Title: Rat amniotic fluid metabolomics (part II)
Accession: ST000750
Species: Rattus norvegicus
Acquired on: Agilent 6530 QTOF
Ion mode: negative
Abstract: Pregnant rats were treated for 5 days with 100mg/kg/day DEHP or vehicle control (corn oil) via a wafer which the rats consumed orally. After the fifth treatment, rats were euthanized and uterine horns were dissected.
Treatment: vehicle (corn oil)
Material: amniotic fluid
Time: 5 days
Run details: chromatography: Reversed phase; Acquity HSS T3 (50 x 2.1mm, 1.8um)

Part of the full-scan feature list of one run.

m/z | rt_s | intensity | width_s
307.035 | 49 | 6.0e3 | 6
240.049 | 50 | 4.0e4 | 4
218.066 | 50 | 1.5e4 | 4
352.063 | 50 | 6.3e3 | 4
128.036 | 50 | 5.7e5 | 3
129.036 | 50 | 3.9e4 | 2
257.077 | 50 | 2.9e4 | 3
185.994 | 50 | 2.6e4 | 4
308.098 | 50 | 1.5e4 | 5
187.991 | 50 | 8.2e3 | 4
337.019 | 50 | 6.7e3 | 3
372.104 | 51 | 2.1e4 | 5
155.009 | 51 | 1.6e4 | 5
146.046 | 51 | 1.4e4 | 4
164.012 | 51 | 1.3e4 | 4
131.045 | 52 | 1.1e4 | 4
112.040 | 52 | 5.0e4 | 4
190.018 | 52 | 3.4e4 | 3
116.071 | 52 | 1.6e4 | 5
112.986 | 53 | 1.1e4 | 6
302.044 | 53 | 7.8e3 | 7
320.062 | 53 | 1.1e4 | 7
342.045 | 53 | 6.8e3 | 7
145.014 | 54 | 8.5e4 | 4
243.062 | 54 | 3.3e4 | 5
180.066 | 54 | 2.7e4 | 5
157.012 | 54 | 1.1e4 | 6
148.043 | 55 | 2.8e4 | 5
346.056 | 55 | 1.0e4 | 4
262.060 | 55 | 1.6e4 | 4
316.114 | 55 | 6.2e3 | 3
189.041 | 56 | 1.8e5 | 3
205.037 | 56 | 7.3e3 | 2
88.989 | 58 | 7.6e5 | 4
118.997 | 58 | 2.4e4 | 3
966.001 | 58 | 1.5e4 | 3
982.992 | 58 | 1.0e4 | 2
955.970 | 58 | 9.1e3 | 3
191.019 | 60 | 6.1e5 | 3
303.034 | 60 | 1.9e4 | 5
111.008 | 60 | 1.7e4 | 3
405.029 | 61 | 1.6e4 | 3
310.969 | 61 | 1.6e4 | 4
248.978 | 61 | 1.2e4 | 4
208.973 | 61 | 1.2e4 | 14
288.987 | 61 | 8.0e3 | 4
332.951 | 61 | 5.9e3 | 4
173.008 | 62 | 3.8e4 | 4
129.019 | 62 | 3.7e4 | 4
157.012 | 62 | 8.7e3 | 15
85.029 | 62 | 6.2e3 | 4
117.019 | 64 | 1.4e5 | 4
135.030 | 64 | 1.5e4 | 10
229.032 | 64 | 9.4e3 | 4
236.968 | 64 | 1.1e4 | 4
73.030 | 64 | 1.0e4 | 4
174.977 | 64 | 9.7e3 | 4
257.027 | 64 | 6.2e3 | 4
147.028 | 65 | 6.2e3 | 4
215.032 | 65 | 8.5e3 | 18
280.042 | 66 | 7.9e3 | 6
238.030 | 67 | 1.0e4 | 8
185.994 | 70 | 7.6e3 | 6
128.035 | 70 | 1.6e5 | 5
247.984 | 70 | 1.2e4 | 5
129.033 | 70 | 1.1e4 | 4
257.077 | 70 | 6.4e3 | 4
372.105 | 71 | 2.9e4 | 5
240.043 | 71 | 6.8e3 | 4
115.004 | 73 | 6.5e3 | 5
130.051 | 74 | 2.6e4 | 4
292.080 | 74 | 7.0e3 | 21
151.025 | 75 | 3.5e4 | 7
160.061 | 75 | 1.2e4 | 4
248.053 | 75 | 1.6e4 | 14
129.019 | 75 | 6.7e3 | 5
350.108 | 75 | 6.6e3 | 5
180.066 | 77 | 3.6e5 | 5
383.122 | 77 | 8.6e4 | 5
204.087 | 77 | 2.4e4 | 4
238.025 | 77 | 2.4e4 | 7
216.042 | 77 | 1.6e4 | 6
441.080 | 77 | 8.9e3 | 7
240.059 | 77 | 8.4e3 | 4
503.070 | 77 | 8.1e3 | 6
195.049 | 77 | 7.1e3 | 18
424.136 | 77 | 1.3e5 | 4
300.015 | 77 | 2.0e4 | 8
586.178 | 77 | 9.7e3 | 4
276.070 | 77 | 6.3e3 | 5
73.030 | 78 | 6.6e3 | 4
117.019 | 78 | 9.4e4 | 5
282.038 | 78 | 9.0e3 | 9
361.089 | 79 | 1.5e4 | 2
279.039 | 80 | 2.2e5 | 9
341.031 | 80 | 9.3e3 | 6
243.062 | 80 | 3.6e4 | 8
289.067 | 80 | 2.5e4 | 6
333.094 | 80 | 1.4e4 | 4
96.960 | 80 | 1.1e4 | 27
147.065 | 81 | 1.5e4 | 6
374.156 | 81 | 6.3e3 | 4
189.040 | 81 | 5.6e4 | 5
161.045 | 81 | 4.9e4 | 4
260.027 | 81 | 1.2e4 | 5
190.061 | 81 | 7.3e3 | 3
320.062 | 83 | 7.3e3 | 6
171.027 | 83 | 1.0e4 | 6
133.050 | 85 | 7.6e3 | 4
160.841 | 86 | 9.3e3 | 15
400.111 | 86 | 6.8e3 | 6
215.035 | 86 | 2.1e4 | 9
303.075 | 86 | 9.6e3 | 3
162.838 | 86 | 9.0e3 | 15
188.002 | 86 | 8.5e3 | 8
257.079 | 86 | 6.2e3 | 7
293.056 | 86 | 6.0e3 | 4
173.009 | 87 | 1.8e4 | 4
188.044 | 87 | 8.1e3 | 13
145.059 | 87 | 6.8e3 | 11
129.019 | 87 | 2.0e4 | 4
234.098 | 87 | 1.4e4 | 4
130.087 | 88 | 3.4e5 | 10
198.074 | 88 | 3.2e4 | 12
283.163 | 88 | 1.0e4 | 11
250.033 | 88 | 6.0e3 | 14
257.957 | 88 | 5.9e3 | 10
253.092 | 89 | 1.0e4 | 7
255.959 | 89 | 8.0e3 | 11
266.053 | 92 | 6.5e3 | 18
547.330 | 92 | 4.3e4 | 9
576.283 | 92 | 2.4e4 | 9
462.240 | 92 | 1.4e4 | 11
491.194 | 92 | 8.4e3 | 10
345.134 | 92 | 6.4e3 | 10
179.055 | 92 | 6.2e3 | 13
205.035 | 93 | 1.1e4 | 4
260.044 | 93 | 6.9e3 | 12
481.164 | 93 | 6.5e3 | 9
204.087 | 93 | 3.6e4 | 4
226.074 | 94 | 6.0e3 | 12
273.073 | 94 | 3.9e4 | 13
358.161 | 94 | 2.1e4 | 11
147.065 | 94 | 1.3e4 | 5
227.067 | 95 | 1.9e4 | 12
263.044 | 95 | 1.2e5 | 19
144.066 | 95 | 1.1e4 | 5
103.040 | 95 | 1.0e4 | 10
331.115 | 95 | 5.9e3 | 14
129.060 | 99 | 5.2e4 | 9
317.098 | 99 | 1.3e4 | 7
164.945 | 100 | 7.7e3 | 63
302.066 | 105 | 2.1e4 | 6
145.053 | 105 | 8.0e3 | 6
370.136 | 105 | 5.9e3 | 4
304.063 | 106 | 7.5e3 | 6
131.035 | 106 | 1.1e4 | 6
267.073 | 108 | 1.7e4 | 5
144.066 | 108 | 6.9e3 | 5
160.043 | 110 | 3.6e4 | 6
228.031 | 110 | 6.3e3 | 7
277.086 | 120 | 8.3e3 | 7
131.035 | 123 | 8.2e3 | 4
145.052 | 124 | 7.2e3 | 4
177.022 | 126 | 6.2e3 | 7
245.114 | 127 | 1.1e4 | 7
207.077 | 129 | 2.5e4 | 9
190.050 | 129 | 1.1e4 | 8
275.065 | 129 | 8.7e3 | 9
115.040 | 130 | 9.4e4 | 15
373.125 | 131 | 1.7e4 | 6
293.054 | 131 | 1.7e4 | 7
347.109 | 131 | 6.8e3 | 6
183.027 | 133 | 7.8e3 | 15
365.135 | 135 | 1.1e4 | 8
112.986 | 140 | 1.4e4 | 49
277.085 | 140 | 7.9e3 | 4
174.956 | 141 | 1.1e4 | 44
131.035 | 144 | 2.3e4 | 7
87.046 | 144 | 1.1e4 | 6
309.109 | 144 | 1.1e4 | 6
294.030 | 144 | 8.5e3 | 12
188.092 | 144 | 1.2e4 | 4
222.030 | 145 | 1.3e4 | 11
284.016 | 146 | 6.2e3 | 12
260.059 | 146 | 1.2e4 | 10
564.193 | 147 | 3.2e4 | 9
245.114 | 147 | 1.2e4 | 4
422.156 | 147 | 7.7e3 | 6
164.071 | 147 | 1.3e6 | 7
413.103 | 147 | 1.7e4 | 9
147.045 | 147 | 1.4e4 | 7
532.177 | 147 | 8.5e3 | 8
538.193 | 147 | 7.4e3 | 8
548.147 | 147 | 6.4e3 | 8
683.267 | 148 | 1.2e5 | 8
712.221 | 148 | 8.2e4 | 7
351.132 | 148 | 5.1e4 | 9
329.150 | 148 | 1.7e4 | 7
419.118 | 148 | 1.2e4 | 9
